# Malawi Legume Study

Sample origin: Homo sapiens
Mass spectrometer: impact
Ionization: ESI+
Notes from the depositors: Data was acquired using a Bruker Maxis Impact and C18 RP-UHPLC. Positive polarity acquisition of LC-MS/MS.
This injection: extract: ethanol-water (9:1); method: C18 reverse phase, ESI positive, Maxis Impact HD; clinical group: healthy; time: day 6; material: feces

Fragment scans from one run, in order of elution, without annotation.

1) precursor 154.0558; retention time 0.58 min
Peak m/z	90.9550	154.0569
rel_int	5	100

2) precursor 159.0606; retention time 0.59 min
Peak m/z	100.0830	106.9810	108.0012	112.0810	114.9738	128.9559	135.9474	136.0423	145.0558	146.0181	150.9383	151.0002	153.0403	153.9623
rel_int	100	8	9	18	9	30	18	8	9	8	10	9	17	13

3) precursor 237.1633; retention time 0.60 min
Peak m/z	107.0553	109.0337	146.9851	149.0663	150.0701	195.9197	210.9263	220.0844	220.1385	221.1304	221.1736	224.0604	230.1331	237.1644
rel_int	19	4	4	4	5	8	4	4	37	8	6	7	5	100

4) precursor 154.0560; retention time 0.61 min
Peak m/z	113.9700	131.0272	131.0401	149.0137	154.0547
rel_int	5	6	8	11	100

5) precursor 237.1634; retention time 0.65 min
Peak m/z	79.0596	95.9583	107.0564	108.0591	120.0859	121.0720	149.0611	195.0322	203.0407	220.1366	221.1378	226.0659	231.0659	237.1636
rel_int	2	2	14	3	4	2	6	2	1	44	7	1	2	100

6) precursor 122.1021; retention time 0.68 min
Peak m/z	90.9597	105.0760	113.9695	122.1021
rel_int	6	100	4	21

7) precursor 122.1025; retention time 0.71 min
Peak m/z	79.0615	98.0190	103.0606	105.0762	106.0808	113.9703	118.9996	122.1026
rel_int	3	4	7	100	4	5	4	25

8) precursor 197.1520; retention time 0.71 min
Peak m/z	85.0740	95.0670	112.0939	113.0871	121.0671	126.0673	156.0582	157.9689	174.9835	175.9737	178.1366	179.1399	181.0938	197.1511
rel_int	14	62	100	8	8	10	8	12	12	9	6	15	8	37

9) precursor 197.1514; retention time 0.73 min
Peak m/z	95.0685	101.9973	108.0508	112.0940	113.0940	125.0091	138.0885	154.9521	178.1383	182.0518	187.1208	193.0434	197.1482
rel_int	93	6	6	100	7	7	6	6	44	7	8	5	35

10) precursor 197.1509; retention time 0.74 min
Peak m/z	95.0675	96.0737	112.0932	113.0946	135.0171	158.0080	167.9550	174.9829	176.0081	176.0381	176.0690	178.1390	179.1519	197.1517
rel_int	100	13	77	7	8	11	8	14	7	7	8	53	11	67

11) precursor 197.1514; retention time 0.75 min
Peak m/z	76.9375	85.0727	95.0681	96.0717	107.0759	112.0921	113.0951	123.0838	146.0138	150.9722	174.9792	178.1384	179.1359	197.1530
rel_int	7	9	94	18	7	100	8	6	6	6	22	57	8	61

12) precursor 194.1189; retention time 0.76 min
Peak m/z	95.0686	112.0936	134.9789	135.0509	153.0216	157.0393	159.0174	169.9382	178.1357	184.0208	194.1226
rel_int	89	83	19	100	17	22	21	20	53	15	63

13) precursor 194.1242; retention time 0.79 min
Peak m/z	95.0674	109.9609	112.0902	112.1095	113.9708	135.0467	147.1248	158.0849	169.9624	170.9716	171.9676	178.1362	188.0089	194.1228
rel_int	48	12	34	22	13	10	11	16	10	23	12	24	19	100

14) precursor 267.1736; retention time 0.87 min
Peak m/z	137.0659	138.0705	139.0536	170.9625	171.9632	177.1144	179.0741	179.1135	188.9920	250.0887	250.1456	251.1466	253.9291	267.1746
rel_int	32	6	4	4	3	3	7	3	3	4	30	4	4	100

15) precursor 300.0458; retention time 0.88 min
Peak m/z	83.0960	109.0353	122.0629	167.0345	206.0321	236.0342	254.0373	272.0537	276.0189	277.0601	290.0598	291.0644	295.0729	296.0692
rel_int	11	10	10	11	10	10	20	100	10	13	44	13	38	13

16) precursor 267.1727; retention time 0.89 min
Peak m/z	74.9318	122.0429	137.0655	138.0677	154.9852	179.0769	209.9767	228.0632	236.0400	239.0075	250.1462	251.1501	262.9167	267.1735
rel_int	2	2	30	5	2	3	2	2	2	2	44	4	2	100

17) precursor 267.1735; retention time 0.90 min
Peak m/z	89.1144	114.0924	137.0656	138.0715	179.0739	198.9562	243.9114	250.0621	250.1457	250.7158	251.1513	251.2432	252.1563	267.1736
rel_int	2	2	48	3	6	2	1	2	48	2	4	1	2	100

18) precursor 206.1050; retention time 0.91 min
Peak m/z	117.0632	118.0716	120.9919	130.0746	138.8936	144.0041	144.0869	146.0659	159.0978	170.0646	188.0416	188.0748	189.0783	202.0034
rel_int	5	13	5	5	5	5	8	40	11	9	6	100	18	5

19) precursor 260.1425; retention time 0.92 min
Peak m/z	83.0576	95.0657	95.0874	112.0904	121.0714	135.9459	153.0476	155.0870	171.9637	190.0985	197.1382	228.0937	242.1338	260.1405
rel_int	8	12	9	25	13	9	9	8	8	10	8	9	21	100

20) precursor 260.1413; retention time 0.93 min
Peak m/z	83.0925	95.0670	112.0935	121.0722	201.0146	204.0401	213.1270	233.0349	233.1314	242.1003	243.9017	249.0476	253.9671	260.1432
rel_int	4	31	27	7	4	6	4	4	6	4	4	5	4	100

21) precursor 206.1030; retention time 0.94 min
Peak m/z	84.9832	101.0652	117.0635	118.0711	132.0837	143.0768	144.0825	146.0664	147.0706	159.0957	170.0673	178.0591	188.0744	189.0793
rel_int	5	3	5	21	3	6	8	46	4	7	8	4	100	12

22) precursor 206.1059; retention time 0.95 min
Peak m/z	115.0563	117.0630	118.0703	131.0735	132.0865	142.0689	144.0010	144.0826	146.0654	147.0674	159.0976	170.0665	188.0742	189.0783
rel_int	3	3	14	4	5	4	3	13	45	3	17	7	100	22

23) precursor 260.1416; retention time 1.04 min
Peak m/z	95.0636	100.0776	112.0913	121.0707	137.0322	138.9394	157.0985	173.9214	215.0006	241.0142	241.1481	242.1351	243.0314	260.1425
rel_int	18	5	24	12	5	6	6	7	5	5	7	8	5	100

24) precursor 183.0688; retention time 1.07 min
Peak m/z	84.9687	97.9769	113.0298	113.9672	123.0496	124.0524	131.9805	137.0661	139.1698	141.9646	159.9743	165.0588	166.0647	177.9816
rel_int	7	12	7	5	43	6	8	42	5	16	19	100	6	5

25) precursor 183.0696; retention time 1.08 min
Peak m/z	109.0679	113.9684	115.9850	120.0608	123.0508	131.9612	137.0658	138.0675	141.9642	159.9755	160.0424	165.0586	174.0290	183.0729
rel_int	5	9	3	4	35	7	66	9	19	12	4	100	4	13

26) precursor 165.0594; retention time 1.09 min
Peak m/z	84.9653	120.0863	123.0508	124.0901	137.0645	142.0376	144.0012	147.0456	148.0925	154.9128	161.9486	162.0098	162.0788	165.0588
rel_int	10	5	19	5	36	5	5	4	6	7	5	6	7	100

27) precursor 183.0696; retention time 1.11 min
Peak m/z	113.9704	119.0532	123.0498	125.0017	131.9766	137.0656	138.0701	140.9668	151.0964	159.9744	161.9798	165.0595	166.0567	177.9794
rel_int	8	3	24	3	4	42	5	3	3	20	4	100	4	4

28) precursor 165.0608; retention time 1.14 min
Peak m/z	84.9668	91.0559	113.0373	123.0492	124.0932	125.9902	137.0646	138.0654	139.0737	141.0323	143.9988	152.0677	156.9596	165.0585
rel_int	30	8	9	10	7	25	54	7	10	9	12	12	12	100

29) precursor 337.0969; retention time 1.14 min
Peak m/z	97.1063	98.0706	132.1090	190.0937	203.0018	239.0280	254.9957	277.9939	286.1390	294.9640	303.1851	304.9841	320.1382	325.3738
rel_int	54	69	46	60	54	54	100	56	77	62	46	65	67	46

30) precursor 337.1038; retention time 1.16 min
Peak m/z	141.0053	143.0919	170.2228	185.0129	206.8773	231.8071	246.0780	279.0123	290.8987	299.0284	307.9673	315.0392	323.1538	335.2368
rel_int	40	75	46	46	65	100	48	42	63	42	52	40	63	42

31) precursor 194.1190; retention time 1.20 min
Peak m/z	84.9668	130.0330	135.0465	136.0602	137.9939	148.9921	164.9912	180.0806	180.9713	192.0589	194.1217
rel_int	8	8	19	7	6	8	7	8	8	12	100

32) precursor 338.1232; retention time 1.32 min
Peak m/z	102.9858	152.0744	176.0773	178.9859	194.0165	212.9214	271.0901	281.0554	291.9090	314.0885	314.9194	330.9583	331.2180	336.2213
rel_int	41	49	45	49	43	51	55	41	41	53	100	41	51	65

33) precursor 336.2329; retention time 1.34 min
Peak m/z	100.9992	136.0168	193.9778	206.1209	220.0814	244.9764	245.0259	249.1200	255.9447	258.9091	278.9754	288.0198	294.9522	299.9046
rel_int	61	59	59	100	46	74	61	44	61	94	63	52	70	54

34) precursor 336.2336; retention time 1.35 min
Peak m/z	149.0159	181.0231	206.1228	221.0894	221.1384	253.9536	257.0410	275.1400	314.0912	318.1227	329.9994	331.2090	331.9282	336.2315
rel_int	10	15	17	15	14	14	11	12	18	12	11	21	11	100

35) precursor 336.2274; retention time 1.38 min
Peak m/z	95.0938	188.0114	203.0323	206.1211	207.0480	207.0988	255.9950	260.9080	268.7677	269.1030	291.9507	296.8902	303.2408	332.8407
rel_int	28	24	26	100	27	21	26	24	31	35	26	27	27	36

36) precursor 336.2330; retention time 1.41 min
Peak m/z	95.0889	97.0997	105.0522	109.1062	153.0226	189.9171	191.0376	206.1218	208.9679	273.1220	286.8989	298.2835	302.9365	336.2318
rel_int	8	8	7	5	9	6	9	39	8	8	6	7	6	100

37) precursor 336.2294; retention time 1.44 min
Peak m/z	100.0823	143.0033	179.0128	190.0536	203.1303	206.0026	206.1223	215.0485	265.9315	303.1249	311.3654	316.3893	334.0430	336.2320
rel_int	9	7	9	6	9	12	69	7	6	9	9	9	7	100

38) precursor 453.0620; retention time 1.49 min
Peak m/z	190.0549	202.0219	210.0474	220.0332	228.0589	238.0452	254.0401	264.0285	273.0217	282.0284	283.0375	300.0431	352.0389	453.0604
rel_int	15	30	26	38	20	39	13	16	17	100	30	32	13	88

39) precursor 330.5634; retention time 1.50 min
Peak m/z	162.0597	163.0634	190.0546	208.0630	210.0520	220.0337	228.0625	236.0285	238.0458	246.0105	256.0529	264.0178	282.0311	283.0346
rel_int	100	17	10	25	6	8	8	7	12	8	14	10	75	6

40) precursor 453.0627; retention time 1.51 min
Peak m/z	162.0604	174.0278	202.0221	208.0635	220.0344	221.0371	238.0356	246.0182	256.0524	264.0237	265.0190	273.0310	282.0318	453.0582
rel_int	12	10	11	10	18	11	16	15	26	39	12	28	77	100

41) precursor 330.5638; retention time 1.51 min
Peak m/z	144.0483	162.0594	163.0665	190.0541	208.0647	220.0339	228.0538	238.0437	246.0149	254.0362	256.0564	264.0224	282.0307	300.0399
rel_int	6	100	11	21	30	7	6	10	9	6	8	11	49	11

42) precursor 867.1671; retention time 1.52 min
Peak m/z	202.0201	220.0288	238.0429	246.0094	264.0222	282.0314	300.0417	453.0623	454.0660	455.0652	471.0737	472.0764	660.1134	661.1206
rel_int	8	5	5	11	23	62	4	100	27	7	42	13	32	14

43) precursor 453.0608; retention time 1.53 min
Peak m/z	162.0598	174.0236	202.0223	208.0715	220.0347	238.0429	246.0159	264.0229	267.0205	282.0306	283.0332	300.0410	359.0465	453.0620
rel_int	26	13	22	18	32	25	21	36	15	78	31	30	15	100

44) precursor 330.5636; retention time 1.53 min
Peak m/z	162.0597	163.0614	190.0542	202.0208	208.0645	210.0491	220.0285	238.0427	246.0106	254.0333	256.0519	264.0193	282.0312	300.0415
rel_int	100	8	32	8	32	14	9	6	8	10	16	26	69	11

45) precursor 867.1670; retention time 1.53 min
Peak m/z	208.0652	238.0446	246.0108	256.0482	264.0222	282.0313	300.0370	453.0612	454.0664	455.0668	471.0724	472.0742	660.1104	661.1169
rel_int	7	5	9	6	28	47	6	100	26	5	48	11	38	9

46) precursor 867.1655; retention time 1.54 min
Peak m/z	202.0200	246.0131	256.0537	264.0200	282.0302	300.0434	453.0172	453.0624	454.0645	455.0701	471.0725	472.0754	660.1124	661.1206
rel_int	5	17	5	19	42	6	5	100	27	7	41	6	32	12

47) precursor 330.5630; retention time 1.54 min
Peak m/z	144.0521	162.0596	163.0642	190.0552	192.0354	208.0623	210.0474	220.0324	238.0370	246.0138	256.0520	264.0179	282.0324	300.0410
rel_int	5	100	9	19	6	26	9	9	9	8	8	14	55	9

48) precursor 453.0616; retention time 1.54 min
Peak m/z	162.0638	208.0637	211.0548	218.0129	230.0486	238.0434	246.0096	256.0463	264.0209	265.0299	282.0305	283.0360	300.0409	453.0628
rel_int	12	11	8	9	11	22	12	11	25	8	100	20	17	64

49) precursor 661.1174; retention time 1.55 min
Peak m/z	162.0592	190.0540	202.0233	208.0642	238.0418	246.0094	256.0533	264.0182	273.0281	282.0331	300.0425	453.0634	454.0629	471.0704
rel_int	13	7	6	17	8	6	7	16	10	46	12	100	22	31

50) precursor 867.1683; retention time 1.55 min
Peak m/z	220.0309	238.0451	246.0130	264.0202	282.0313	300.0409	453.0617	454.0656	455.0656	471.0717	472.0713	660.1118	661.1201	662.1166
rel_int	5	4	10	16	30	6	100	23	4	40	12	39	14	4

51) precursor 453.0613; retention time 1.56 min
Peak m/z	162.0610	172.0114	200.0050	208.0611	210.0512	236.0367	246.0114	254.0384	256.0536	264.0222	282.0317	300.0448	359.0400	453.0606
rel_int	19	17	17	18	17	15	32	20	22	33	100	33	17	70

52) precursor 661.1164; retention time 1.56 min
Peak m/z	162.0590	208.0661	238.0437	246.0110	256.0537	264.0204	273.0282	282.0311	300.0384	359.0392	453.0597	454.0621	471.0713	472.0753
rel_int	18	28	10	12	12	31	12	67	16	11	100	19	38	10

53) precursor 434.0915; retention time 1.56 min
Peak m/z	162.0604	163.0663	190.0554	208.0646	230.0465	231.0511	282.0296	331.0766
rel_int	19	3	5	13	100	3	10	2

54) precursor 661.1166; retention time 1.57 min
Peak m/z	162.0590	208.0649	238.0435	246.0120	256.0519	264.0227	273.0237	282.0304	283.0334	300.0374	453.0619	454.0661	455.0638	471.0730
rel_int	9	26	6	8	6	21	6	45	7	8	100	24	7	36

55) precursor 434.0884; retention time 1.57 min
Peak m/z	162.0598	163.0641	190.0526	208.0634	209.0679	230.0461	231.0451	264.0228	282.0321	283.0338
rel_int	22	2	9	13	2	100	3	3	10	3

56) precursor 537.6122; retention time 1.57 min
Peak m/z	162.0588	163.0645	190.0545	208.0645	209.0686	220.0363	264.0206	282.0288	300.0378	331.0649	453.0637	454.0635	471.0684	472.0699
rel_int	100	16	19	99	15	9	16	49	9	39	85	22	35	11

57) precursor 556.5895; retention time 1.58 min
Peak m/z	162.0594	190.0578	208.0651	220.0359	238.0452	256.0564	264.0228	273.0308	282.0292	300.0374	359.0432	446.0663	453.0620	509.0142
rel_int	50	12	100	13	14	17	14	22	30	23	32	13	25	14

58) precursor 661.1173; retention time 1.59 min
Peak m/z	162.0591	190.0519	208.0633	236.0234	238.0441	246.0087	264.0190	273.0275	282.0314	300.0372	453.0621	454.0666	471.0753	472.0752
rel_int	9	11	14	8	9	9	19	16	78	10	100	21	29	8

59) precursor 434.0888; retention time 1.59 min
Peak m/z	162.0607	163.0632	190.0547	208.0638	230.0464	231.0499	264.0247	282.0338	300.0432
rel_int	24	3	4	15	100	4	3	14	6

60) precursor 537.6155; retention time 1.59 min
Peak m/z	134.0632	162.0592	163.0635	190.0549	208.0647	220.0340	246.0161	264.0185	282.0310	283.0350	331.0671	453.0612	454.0604	471.0706
rel_int	8	100	12	22	99	12	8	18	47	8	25	77	9	41

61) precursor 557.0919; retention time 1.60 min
Peak m/z	162.0606	190.0503	202.0237	208.0638	264.0206	273.0295	275.1307	282.0307	300.0434	352.0642	359.0515	453.0610	454.0629	471.0645
rel_int	53	15	17	100	15	33	10	28	11	10	26	38	19	10

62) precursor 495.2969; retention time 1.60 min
Peak m/z	155.1251	171.1541	220.0367	229.1955	236.0077	253.0800	282.0342	402.8611	452.2523	471.0709	476.2538	477.2780	493.2817	495.2997
rel_int	16	6	6	6	8	10	13	6	6	10	8	6	24	100

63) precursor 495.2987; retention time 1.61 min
Peak m/z	110.1049	169.1341	227.1877	322.1465	422.3013	444.0195	453.0624	454.0692	464.1590	466.2778	471.0757	493.1619	493.2820	495.2966
rel_int	7	7	7	11	7	7	15	8	8	7	15	8	69	100

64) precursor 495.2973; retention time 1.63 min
Peak m/z	112.1168	147.0502	155.1221	169.1384	190.0487	229.1846	282.0289	300.0291	421.2238	442.0495	453.0630	466.2752	493.2779	495.2978
rel_int	5	5	6	6	5	6	9	5	7	5	9	7	17	100

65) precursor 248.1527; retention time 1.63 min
Peak m/z	155.1235	161.0617	162.0605	163.0650	190.0532	208.0662	220.0308	222.0432	229.2054	236.0437	238.0524	239.1096	245.0453	246.0115
rel_int	11	16	89	18	22	11	14	10	44	100	14	33	28	11

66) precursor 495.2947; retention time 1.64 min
Peak m/z	98.1038	129.1469	147.0486	155.1228	212.1820	229.2040	238.0470	239.1116	242.9646	253.0241	253.0927	466.2668	493.2739	495.2973
rel_int	5	10	6	7	5	6	5	7	5	5	11	7	12	100

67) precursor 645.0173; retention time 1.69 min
Peak m/z	317.1378	366.9207	382.0901	402.0077	414.9776	433.9475	437.4856	467.8036	477.1355	502.0141	520.9272	536.2631	622.0267	645.0225
rel_int	40	40	40	46	45	49	65	57	43	46	48	52	51	100

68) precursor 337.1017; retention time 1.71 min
Peak m/z	100.0818	107.0554	129.1104	137.1324	145.1121	188.0425	229.2235	243.0127	245.9830	250.9525	255.0218	312.9114	319.2009	332.9748
rel_int	76	76	69	76	76	48	76	57	60	67	50	60	100	50

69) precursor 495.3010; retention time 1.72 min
Peak m/z	96.0865	129.1465	147.0488	155.1238	171.1543	212.1777	229.2063	330.0744	350.1319	393.4678	421.2160	424.2279	493.2805	495.2980
rel_int	3	6	5	11	4	6	8	6	4	4	6	4	25	100

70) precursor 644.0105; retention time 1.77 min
Peak m/z	226.8680	337.1666	363.0375	373.4344	405.0881	441.9053	451.9961	493.0860	536.8883	560.4187	572.4584	577.9191	641.0175	644.0144
rel_int	8	8	10	9	9	10	9	9	9	13	8	10	17	100

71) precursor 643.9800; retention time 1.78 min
Peak m/z	146.0611	169.0286	179.0183	189.0400	367.9339	371.8847	431.4821	449.8169	512.9453	515.2391	564.2134	598.9153	615.6016	640.9998
rel_int	72	51	57	64	55	79	53	64	53	53	66	53	72	100

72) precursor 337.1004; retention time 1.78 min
Peak m/z	101.0783	149.0664	151.0677	184.9447	206.1205	228.0665	234.0833	264.1497	269.9881	300.9738	314.9057	330.9160	331.2192	337.1055
rel_int	7	5	8	5	7	7	7	8	6	6	7	6	8	100

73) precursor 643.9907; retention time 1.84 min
Peak m/z	397.2005	413.6519	415.8710	432.9362	452.1393	452.9297	481.5815	523.2993	525.9070	544.1424	562.2401	570.2698	638.1506	638.8356
rel_int	54	65	62	56	69	63	65	52	63	52	100	52	62	50

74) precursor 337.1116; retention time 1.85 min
Peak m/z	114.0975	117.0836	172.1548	192.0644	206.1185	244.0899	273.0759	280.9681	286.0295	290.9468	294.0443	297.9637	302.9701	334.9168
rel_int	53	72	55	85	62	70	64	94	60	55	100	62	53	60

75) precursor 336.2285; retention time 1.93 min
Peak m/z	164.0028	171.1539	195.9910	206.1205	234.1344	237.0617	280.1158	281.0532	303.9565	310.1607	319.2050	326.1852	332.2240	336.2335
rel_int	14	13	12	19	14	11	14	18	11	12	23	10	11	100

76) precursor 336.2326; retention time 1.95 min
Peak m/z	143.1275	152.0779	176.0983	197.0700	206.0938	206.1192	269.7021	289.1099	290.0645	314.2100	316.0642	319.2061	332.0648	336.2293
rel_int	14	10	11	11	9	39	10	10	11	11	10	24	11	100

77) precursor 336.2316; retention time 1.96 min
Peak m/z	127.1202	160.1138	176.0975	206.1208	228.0413	263.1693	266.8566	277.0966	297.9560	308.9263	317.2978	319.2000	331.2049	336.2289
rel_int	11	8	9	60	7	10	7	7	9	10	8	28	9	100

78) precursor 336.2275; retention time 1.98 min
Peak m/z	84.0500	161.0602	176.0791	188.1813	191.0780	197.8834	206.1225	245.1288	247.9686	312.9316	319.2083	323.6650	328.1575	336.2325
rel_int	9	9	11	21	9	10	41	12	10	10	31	10	12	100

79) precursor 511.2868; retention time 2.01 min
Peak m/z	263.0053	304.1377	310.1692	324.1234	352.8964	366.1391	406.9197	423.0627	440.2641	455.8108	457.1425	486.9914	504.0165	511.2897
rel_int	9	10	9	9	9	16	10	10	9	12	9	9	12	100

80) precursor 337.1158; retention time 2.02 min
Peak m/z	100.9740	115.0902	157.1385	231.1104	264.0188	307.6853	310.6686	310.8648	318.6611	319.1506	319.2062	321.3254	328.1808	328.6507
rel_int	55	57	57	83	88	74	69	60	62	60	100	57	79	64

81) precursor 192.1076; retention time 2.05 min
Peak m/z	112.0240	112.0923	135.0493	139.9861	146.0623	150.0325	150.1010	152.9542	167.9770	169.0449	170.9418	179.0249	192.1057
rel_int	4	5	11	8	6	9	7	4	11	9	6	4	100

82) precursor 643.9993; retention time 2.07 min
Peak m/z	164.9955	185.9577	246.9805	303.1139	316.0273	331.0680	332.3490	372.7940	402.4008	450.5018	501.4425	503.8672	530.8865	547.7060
rel_int	83	69	86	69	91	74	83	100	94	89	86	74	74	74

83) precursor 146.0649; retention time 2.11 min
Peak m/z	84.9655	98.9942	99.0537	115.0446	118.0696	122.0279	124.0217	128.0539	129.0602	130.0471	130.9956	140.0391	143.0349	146.0656
rel_int	2	1	2	2	2	5	2	26	4	2	1	2	5	100

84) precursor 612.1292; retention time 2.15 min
Peak m/z	192.0706	202.0208	220.0316	222.0458	238.0471	248.0266	257.0314	266.0363	284.0471	421.0731	422.0756	423.0751	439.0811	440.0832
rel_int	6	8	8	8	6	18	6	38	8	100	19	8	33	13

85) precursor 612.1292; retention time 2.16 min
Peak m/z	146.0657	192.0695	220.0295	230.0177	238.0404	240.0552	248.0269	266.0370	284.0459	421.0732	422.0797	439.0775	440.0909	449.0293
rel_int	8	7	8	9	20	6	31	59	11	100	10	35	9	6

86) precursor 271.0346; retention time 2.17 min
Peak m/z	92.0558	93.0591	108.0506	109.0545	116.0328	156.0161	157.0192	202.0243	233.1584	266.0316	269.1763	271.0349
rel_int	11	2	20	3	7	100	8	2	2	3	7	63

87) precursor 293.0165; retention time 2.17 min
Peak m/z	139.0450	146.0639	216.2450	220.0157	220.0450	241.0404	252.0644	266.0374	269.0339	270.0320	272.9912	277.0964	284.0500	293.0178
rel_int	15	40	11	11	24	35	13	19	16	15	11	11	17	100

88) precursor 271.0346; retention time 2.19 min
Peak m/z	92.0565	108.0509	116.0342	156.0161	157.0189	158.0096	271.0346
rel_int	12	12	4	100	8	2	54

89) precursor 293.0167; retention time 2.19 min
Peak m/z	105.0773	151.1247	182.0911	191.0027	195.0413	220.0345	223.0288	247.0578	266.0415	267.1546	269.9768	284.0411	291.1737	293.0182
rel_int	7	8	6	7	7	9	13	7	14	8	9	6	7	100

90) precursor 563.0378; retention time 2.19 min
Peak m/z	271.0321	293.0147	294.0145	294.9807	295.0159	312.0283	331.2326	345.3006	365.2194	421.0820	440.1844	488.5489	493.0166	543.6567
rel_int	6	100	17	5	21	10	6	5	5	7	6	5	5	6

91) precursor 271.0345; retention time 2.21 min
Peak m/z	92.0566	108.0511	116.0335	156.0164	157.0185	158.0133	271.0345
rel_int	11	11	4	100	8	3	47
